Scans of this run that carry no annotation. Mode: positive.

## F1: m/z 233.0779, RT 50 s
strong (>30%): 233.0771
medium (5-30%): 217.1067 155.0686 199.0963
weak (<5%): 99.0431 218.1045 221.1283 171.0637 123.0820 199.0784 189.0880 217.1430 132.0996 120.0762 197.0151 217.1675 195.9089 86.0935

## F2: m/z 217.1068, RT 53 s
strong (>30%): 217.1092 183.0966
medium (5-30%): 125.0971 173.0834 181.0835 199.0956 140.0186 97.0666 183.1826 141.0544 155.1063 111.0452 99.0802 170.1122 95.0475 200.0916 202.1129 191.0059

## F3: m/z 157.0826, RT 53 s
strong (>30%): 157.0822
medium (5-30%): 138.9868 110.0697 97.0633 139.0734 110.1057 140.0536 101.0204 140.1060 139.1103 139.0330

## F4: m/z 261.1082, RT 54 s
strong (>30%): 261.1088
medium (5-30%): 227.1646 225.1467 207.1359 149.0996 243.1322 235.0865 131.0867 217.0801 132.1030 183.1018 245.0735 86.0953
weak (<5%): 127.1086 151.0771 209.1535 226.1582 232.0958

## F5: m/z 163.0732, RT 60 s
strong (>30%): 105.0340 147.0658 131.0504 145.0908 127.0755
medium (5-30%): 120.9802

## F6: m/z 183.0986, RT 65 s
strong (>30%): 183.0996
medium (5-30%): 165.0888 125.0584
weak (<5%): 137.0968 155.1047 125.0317 97.0631 147.0805 89.0624 124.0810 166.1044 147.1145 126.0718 165.1122 110.0335 105.0671 155.0695 160.9793

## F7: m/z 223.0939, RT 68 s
strong (>30%): 223.0943
medium (5-30%): 166.0870 178.1203 206.0415 103.0547 165.0497 205.0051 95.0483 120.0816 149.0245 179.0700 167.0702 131.0702 205.0381 177.0978 141.1057 123.0754 132.0603

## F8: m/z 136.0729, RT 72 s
strong (>30%): 136.0730
medium (5-30%): 112.0241 95.0856 107.0498 109.0987 119.0508

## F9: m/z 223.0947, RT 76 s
strong (>30%): 223.0944
medium (5-30%): 207.1328 169.0821 181.1242 205.1264 167.1050 207.1712 120.0808 190.1259 137.0978 125.0926 167.0637 191.1011 87.0421 177.0504 208.1047 118.9397 179.1053

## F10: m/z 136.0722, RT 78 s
strong (>30%): 136.0721
medium (5-30%): 105.0725 91.0592 119.0673
weak (<5%): 118.9408

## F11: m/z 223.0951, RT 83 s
strong (>30%): 223.0955
medium (5-30%): 181.1200 207.0986 165.1537 123.0766 189.1257 99.0415 149.1281 174.0741 187.1324 121.0668 165.0573 199.0121 195.1352 189.0129 141.0909 159.1169 149.0913

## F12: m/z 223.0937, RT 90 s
strong (>30%): 223.0946
medium (5-30%): 119.0474 205.0850 178.1248 145.0695 135.0399 201.0139 205.1185 194.1256 109.0639 111.0428 207.0987 107.0825 167.0656 209.0415 165.0878 165.0105 120.0796

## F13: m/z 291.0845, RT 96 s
strong (>30%): 139.0387 107.0673
medium (5-30%): 165.0537 123.0440 146.0817 132.0672 160.0641 147.0448 207.0659 125.1055 188.0688 140.0387 161.0592 87.0778 135.0430 275.2628 180.0733 256.1521

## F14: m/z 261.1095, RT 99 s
strong (>30%): 261.1128
medium (5-30%): 227.1636 132.1004 207.1361 225.1119 130.0469 203.0811 169.0844 209.1221 209.1494 225.1829 226.1501 143.1020 147.0839 183.1022 243.2242 219.1397 225.1450

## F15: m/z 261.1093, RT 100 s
strong (>30%): 261.1129
medium (5-30%): 227.1629 227.1270 132.0996 125.0954 243.1634 214.1389 201.1148 94.0410 150.0986 95.0829 175.0345 225.1002 184.1017 109.0996 94.0724 209.0807 209.1519

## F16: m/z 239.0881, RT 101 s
strong (>30%): 239.0893 163.0734
medium (5-30%): 105.0332 150.0630 130.0786 237.0252 135.1160 163.1026 205.1596 147.1122 139.0756 164.0754 105.0708 106.0367 164.1145 149.0928 221.0739 223.1886

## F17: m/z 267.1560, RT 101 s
strong (>30%): 267.1566
medium (5-30%): 167.1060 201.1065 251.1834 249.1503 141.0611 249.1303 231.1344 167.0607 205.0919 265.1396 115.0756 209.1135 224.0896 111.0413 249.0135 150.0671
weak (<5%): 249.1042

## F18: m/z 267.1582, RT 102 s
strong (>30%): 267.1567
medium (5-30%): 231.1319 117.0902 251.1657
weak (<5%): 135.0832 175.1004 123.0407 249.1441 155.1395 221.1635 189.0907 217.1008 251.1012 110.0707 149.0584 151.1256 223.0545 143.0845

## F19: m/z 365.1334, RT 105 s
strong (>30%): 365.1333
medium (5-30%): 303.0844 167.0676 185.0760 363.1585 157.1507 167.1051 211.0842 350.2611 223.0617 204.0983 175.1303 211.0567 115.0848 160.9931 137.0550 347.2563 349.2546

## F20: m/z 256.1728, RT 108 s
strong (>30%): 239.1494 163.0751
medium (5-30%): 133.0845 237.1104 149.1279 179.0760 89.0626 256.1706 225.0662 197.1113 240.1405 105.0306 107.0920 109.1065 195.1380 181.0795 152.1552 189.9974

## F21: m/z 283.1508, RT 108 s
strong (>30%): 283.1504
medium (5-30%): 247.1373 95.0832 223.0943 138.1020 173.0738 247.2419 225.1137 266.0621 147.1181 151.1200 237.1105 224.0020 217.0346 185.0512 192.1276 129.0482 249.1834

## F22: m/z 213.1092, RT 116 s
strong (>30%): 213.1087 195.1037
medium (5-30%): 195.1352 169.0820 167.0705 150.0641 177.0906 194.0621 136.1342 185.1176 149.0678 95.0849 106.0401 149.1734 151.0739 196.1299 153.0898 167.1048

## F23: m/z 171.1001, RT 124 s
strong (>30%): 171.0976
medium (5-30%): 110.0665 125.1004 109.0605 135.0798 93.0662 112.0470 153.0906 123.0046 155.0646 111.0773 155.1052 131.9745 113.1201

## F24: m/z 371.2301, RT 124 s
strong (>30%): 369.1863 177.1096 133.0865 171.1010 80.9494 275.1526 283.1923 327.0907 111.0499 201.1549 197.0562 168.0692 273.1340 153.9975 310.2251 113.0699 167.1035 157.0785

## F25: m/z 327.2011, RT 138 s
strong (>30%): 327.2041
medium (5-30%): 133.0847 309.2303 177.1079 89.0584 95.0887 325.1632 131.0705 205.1190 213.0775 243.0472 195.0740 321.1564 184.0407 277.0698 311.2348 220.1011 215.0280

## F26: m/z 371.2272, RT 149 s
strong (>30%): 371.2306 133.0842
medium (5-30%): 177.1127 89.0573 222.1117
weak (<5%): 199.1638 171.1262 265.1598 299.0930 239.1531 327.2076 326.1623 369.1680 298.0948 285.0689 134.0867 248.2469 295.1136

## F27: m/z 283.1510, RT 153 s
strong (>30%): 283.1513
medium (5-30%): 265.1413
weak (<5%): 223.1302 247.1347 281.1400 267.1536 121.0616 199.1103 181.0820 209.0887 266.1412 274.1328 107.0844 141.1021 207.1031 206.0692 99.0414 263.1874

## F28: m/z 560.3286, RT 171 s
strong (>30%): 543.3005 560.3282 181.0489
medium (5-30%): 544.3079 182.0525 343.1039 177.1098 133.0870 155.0677 325.0851 199.0608 89.0622 99.0429 545.3107
weak (<5%): 151.0959 345.1034 111.0478 337.1012

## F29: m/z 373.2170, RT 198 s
strong (>30%): 371.2361 211.1712 89.0595 357.1384 133.0878 177.1102 109.1000 137.0562 209.1502 371.1777 125.0589
medium (5-30%): 161.0567 339.2183 175.1487 321.2134 235.0776 356.2229 339.1826

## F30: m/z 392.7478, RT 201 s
strong (>30%): 133.0855 89.0593 177.1114 391.2079 233.0811
medium (5-30%): 391.1829 221.1371 390.2469 234.0793 265.1645 359.2564 207.1098 219.1215 327.1964 90.0634 193.0825 373.1768 167.0693

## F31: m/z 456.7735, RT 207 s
strong (>30%): 295.1329 454.2832
medium (5-30%): 239.0935 133.0872 455.2533 233.0738 99.0433 89.0576 454.2455 177.1081 296.1335 249.1400 297.1340 423.2342 285.1620 147.0438 209.1608 253.0847

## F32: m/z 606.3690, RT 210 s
strong (>30%): 600.3327 133.0843 597.8614 589.3452 600.8320 177.1123
medium (5-30%): 89.0580 598.3567 349.1733 437.2314 481.2581 393.2108 598.8587 283.1761 195.1218 305.1574 589.8438 261.1327

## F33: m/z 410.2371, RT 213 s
strong (>30%): 410.2324 173.0796 393.2171 408.2077 217.1088 109.0651
medium (5-30%): 217.1454 261.1313 375.2193 394.2138 155.0698 393.1304 391.2031 155.1033 221.1122 199.1023 395.2738 184.0705

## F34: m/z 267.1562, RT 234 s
strong (>30%): 267.1562
medium (5-30%): 223.1342 265.1410 249.0667 123.0450 251.1332
weak (<5%): 161.1371 205.1288 249.1460 251.1845 127.0798 165.1289 189.1297 111.0796 173.0928 218.0894 225.0721 153.0497

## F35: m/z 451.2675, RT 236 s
strong (>30%): 451.2659
medium (5-30%): 449.2495 431.2279 189.1075 261.1330 335.1817 227.1289 415.1940 237.1145
weak (<5%): 245.1351 433.2529 434.2219 125.0590 226.1153 414.2215 167.0670 287.1530 434.2605

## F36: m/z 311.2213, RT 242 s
strong (>30%): 293.2080 211.0746 293.1773 165.0898 189.1281 309.1702 275.1641 125.0583 295.2216 179.1103 109.0663 275.2048 117.0967
medium (5-30%): 294.2018 137.0987 265.1463 295.1898 211.1664

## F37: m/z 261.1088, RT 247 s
strong (>30%): 261.1111
medium (5-30%): 227.1591 225.1451 244.0996 182.1245 195.1001 223.1639 147.0833 214.1179 157.1295 209.1446 135.1150 107.0872 233.1523
weak (<5%): 139.1122 207.1053 105.0674 215.0544

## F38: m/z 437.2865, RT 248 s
strong (>30%): 437.2867
medium (5-30%): 435.2712 435.2390 417.2495
weak (<5%): 420.2679 419.2739 173.1137 155.1061 391.2168 181.0458 275.1478 421.1953 209.1187 335.1848 401.2604 161.0928 418.2476 230.0572

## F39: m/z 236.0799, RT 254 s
strong (>30%): 236.0798
medium (5-30%): 155.0694 214.0854
weak (<5%): 156.0787 163.0747 173.0811 192.0947 159.0443 203.0571 167.0024 145.0144 181.0365 217.1030 229.0871 213.0461 163.0237 123.0082 229.0671

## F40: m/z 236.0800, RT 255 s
strong (>30%): 236.0799
medium (5-30%): 181.0385 145.0171 155.0692 214.0833 150.0615
weak (<5%): 173.0791 111.0461 219.1457 229.0743 160.1408 124.0461 229.0938 159.0473 211.0637 203.0232 82.0228 218.1112

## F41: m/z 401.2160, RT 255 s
strong (>30%): 401.2196
medium (5-30%): 227.1331 221.1239 137.0929 383.2388 195.1040 175.0985 125.0944 367.2638 157.0842 155.1061 399.3101 385.2202 236.0768 319.1848 383.2053 181.0975 383.1590

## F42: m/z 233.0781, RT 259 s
strong (>30%): 233.0753 217.1067
medium (5-30%): 215.0905 165.0548 157.0821 223.1021 155.0683 149.1354 189.0373 162.1020 217.1546 222.1525 200.0558 177.0980 215.2500 169.1167
weak (<5%): 99.0790 187.1265

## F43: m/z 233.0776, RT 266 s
strong (>30%): 217.1419
medium (5-30%): 233.0777 125.0944 217.1066 153.0885
weak (<5%): 199.1312 189.1258 171.1374 97.0990 218.1422 155.0709

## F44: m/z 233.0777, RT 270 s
strong (>30%): 233.0769 217.1458
medium (5-30%): 217.1029 117.0700 198.1169
weak (<5%): 83.0834 165.1315 125.0925 173.0795 224.1136 200.0855 183.0977 173.0592 174.1194 215.0578 137.0940 171.1337 133.1001

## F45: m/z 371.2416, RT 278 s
strong (>30%): 371.2377
medium (5-30%): 229.1405 147.0651 195.1403 173.1174 353.2251 355.2082 369.2265 352.2344 329.1899 326.2061 219.0948 272.1767 199.1404 123.0791 333.2628 351.2664 155.1075

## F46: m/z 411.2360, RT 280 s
strong (>30%): 411.2381
medium (5-30%): 409.2364 101.0584 395.2811 240.1598 257.0468 195.1415 393.2722 393.2288 159.1154 121.0975 193.1565 396.2758 193.1231 145.1025 217.1427 205.1245 181.1260

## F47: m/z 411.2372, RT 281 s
strong (>30%): 411.2358
medium (5-30%): 409.2178 209.1159 393.2715 208.1526 189.1278 377.2749 393.1436 223.1319 95.0502 377.2313 195.1014 225.1963 312.2194 179.1034 295.1935 351.2225
weak (<5%): 291.1933

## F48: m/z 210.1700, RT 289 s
strong (>30%): 149.0596 100.0988 129.0716
medium (5-30%): 105.0321 161.0980 133.0977 131.0899 191.1411 165.1250 111.1183 100.0446 123.0793 175.1501 150.0711 97.0281 107.0892 151.0734 191.0680

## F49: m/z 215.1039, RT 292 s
strong (>30%): 215.1004
medium (5-30%): 169.1214 181.0863 199.0976 153.0047 105.0546 193.0440 173.0659 97.0631 197.0826 123.0623 169.1573 167.9434 161.1314 141.0855 196.0297 113.0598 179.1047

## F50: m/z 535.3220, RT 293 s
strong (>30%): 535.3204 533.3082
medium (5-30%): 184.0719 419.2400 519.3344 335.1792 518.3219 501.3168 393.2278 235.0931 249.1512 373.2295 477.2930 359.2078 369.2260 125.0947 533.3756 309.1707

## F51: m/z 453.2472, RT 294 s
strong (>30%): 453.2471
medium (5-30%): 451.2668 451.2319 265.1405 437.2522 435.2628 245.1383
weak (<5%): 436.3078 417.2559 243.1550 451.1853 121.0996 209.1159 267.1203 399.2456 227.1299 149.1022 369.2207

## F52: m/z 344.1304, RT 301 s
strong (>30%): 344.1308
medium (5-30%): 240.2319 226.2151 163.0754 273.0650 155.0692 251.0806 241.2357 309.2057 291.1930 291.0800 311.2259 274.1889
weak (<5%): 273.1725 105.0306 179.1068 242.2396 342.2667

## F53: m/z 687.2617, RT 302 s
strong (>30%): 687.2645 685.3428
weak (<5%): 684.3391 171.1047 438.2151 227.1275 684.3913 255.1379 316.2838 685.2335 143.1033 417.2259 685.4379 225.1457 293.2123 623.3627 431.2807 538.2736

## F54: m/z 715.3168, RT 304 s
strong (>30%): 715.3152
medium (5-30%): 713.3479 177.0538 263.1598 233.1088 469.2297 712.4268 713.4077 333.2020 712.3643 713.4621 151.0843 369.2277 332.2292
weak (<5%): 173.1309 699.3990 682.3481 695.3400

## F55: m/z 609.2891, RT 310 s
strong (>30%): 609.2912
medium (5-30%): 227.1258 607.3177 607.3440 245.1398 607.4173 435.1987 369.2301 606.4019 606.3327 209.0756 421.1741 437.2668 365.1349 423.1957 571.2830
weak (<5%): 167.1008 189.1139

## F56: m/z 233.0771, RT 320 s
strong (>30%): 233.0774
medium (5-30%): 217.1093 181.1374
weak (<5%): 169.0933 157.0992 231.2522 183.0322 140.0123 215.1399 106.0708 152.1188 191.0222 155.0723 127.1071 219.9003 197.1107 157.0777

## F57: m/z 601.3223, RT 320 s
strong (>30%): 583.3109 413.2179 227.1279 584.3142
medium (5-30%): 397.2197 189.1080 415.2319 414.2200 599.3372 598.3696 153.0904 171.1008 123.0802 213.1102 228.1300 565.2966 411.2110 585.3214

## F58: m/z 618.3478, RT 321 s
strong (>30%): 583.3117 413.2162 227.1276 618.3541 584.3130
medium (5-30%): 415.2260 397.2161 189.1112 602.3242 615.3694 585.3350 601.3131 414.2163 565.2949 616.3551 601.3590 443.2640 427.2288

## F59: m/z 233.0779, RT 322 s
strong (>30%): 233.0771
medium (5-30%): 217.1064 145.0997
weak (<5%): 192.0831 126.0309 154.1076 215.1218 125.0916 155.0858 128.1138 215.0251 179.0194 117.0527 197.1546 173.0812 197.1161 175.1152 189.1666

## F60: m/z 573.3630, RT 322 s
strong (>30%): 227.1270 387.2372 245.1381 557.3354 189.1118 415.2319 369.2254 399.2365
medium (5-30%): 171.1006 539.3260 211.1317 537.3417 555.3563 293.2104 125.0955 455.2629 388.2405 437.2496

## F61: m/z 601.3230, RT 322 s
strong (>30%): 598.3271 227.1295 583.3090 599.3399
medium (5-30%): 413.2184 410.2197 601.3206 189.1124 397.2206 584.3233 581.3223 245.1418 409.2198 545.3394 143.1031 564.3289 395.2050 293.2161

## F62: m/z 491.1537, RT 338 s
strong (>30%): 334.0956
medium (5-30%): 475.1078 149.0582 335.1018 105.0336 489.3169 389.0936 371.0833 488.3270 178.9997 249.0457 184.0734 489.2859 476.1104
weak (<5%): 207.1343 489.3609 372.0857 201.1521

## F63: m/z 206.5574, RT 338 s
strong (>30%): 105.0330 179.0007
medium (5-30%): 195.0459 204.0519 106.0348 146.1002 204.0920 160.9866 104.8705 137.0085 133.0627 204.9666 197.0208 131.0832
weak (<5%): 107.0382

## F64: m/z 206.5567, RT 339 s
strong (>30%): 105.0335
medium (5-30%): 160.9883 204.0571 189.1036 179.0030 191.1708 131.0837 161.1662 161.0125 106.0327 113.0972 128.9607 197.0072 188.1455 195.0454

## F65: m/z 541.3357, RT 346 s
strong (>30%): 541.3339 399.2382 227.1283 189.1118
medium (5-30%): 539.3246 370.2264 525.3043 523.3271 369.2251 143.1043 353.2295 400.2430 249.1799 521.3217 525.3841 381.2289 521.3356 171.0975

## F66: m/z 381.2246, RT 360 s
strong (>30%): 381.2244
medium (5-30%): 379.2489 363.2597 365.2532 379.1779 291.2054 365.3113 159.1129 269.2344 345.2798 343.2249 361.2329 231.0458 221.1132 265.1848 320.2916 271.2236 323.2268

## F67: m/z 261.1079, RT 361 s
strong (>30%): 261.1074
medium (5-30%): 225.1475 243.1588 207.1359 85.0695 88.0777 151.1084 191.1013 203.1013 217.0705 111.0839 139.0729 233.1910 245.1352 245.2341 123.0425 230.1356 155.0861

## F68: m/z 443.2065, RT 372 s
strong (>30%): 363.3102 443.2061
medium (5-30%): 364.3143 195.1207 177.1106 133.0851 125.0953 227.1322
weak (<5%): 201.1506 117.0923 221.1545 151.0811 426.3149 425.3120 83.0881 427.2702 175.1322 233.0748

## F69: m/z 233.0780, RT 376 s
strong (>30%): 233.0755
medium (5-30%): 111.0601 217.1083 155.0648 197.1146 215.1286 198.0117
weak (<5%): 201.1139

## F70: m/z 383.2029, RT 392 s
strong (>30%): 383.2044
medium (5-30%): 367.2639 175.1366 82.9461 345.1694 347.2607 381.2566 284.2683 327.1513 381.2058 283.2608 364.3139 365.2772 120.0824 123.0754 303.2293 310.3316 280.2309

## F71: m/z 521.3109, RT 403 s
strong (>30%): 521.3071
medium (5-30%): 443.3331 519.3299 463.2991 421.3528 444.3348
weak (<5%): 519.2910 422.3543 518.3870 239.1532 93.0677 267.1558 349.2093 235.0696 518.3558 189.1191 485.3501 157.1275

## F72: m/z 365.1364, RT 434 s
strong (>30%): 365.1363
medium (5-30%): 347.3148 363.2590
weak (<5%): 363.2094 141.1688 275.2564 127.1106 107.0714 151.0917 116.0686 175.1328 144.1090 135.0827 133.1026 163.1093 345.2831 264.1948 332.2139

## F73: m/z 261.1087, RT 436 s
strong (>30%): 167.1051 209.1533 119.0824 243.1251 127.0776 227.1014 178.1513 135.0860 135.1168 217.1407 107.9661 225.1079 205.0019 177.0039 225.1465 225.1806 228.1699 259.0909

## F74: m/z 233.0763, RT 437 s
strong (>30%): 233.0768
medium (5-30%): 217.1064 217.1599 173.0418
weak (<5%): 175.0849 195.1348

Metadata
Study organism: Homo sapiens
Instrument: maXis
Preparation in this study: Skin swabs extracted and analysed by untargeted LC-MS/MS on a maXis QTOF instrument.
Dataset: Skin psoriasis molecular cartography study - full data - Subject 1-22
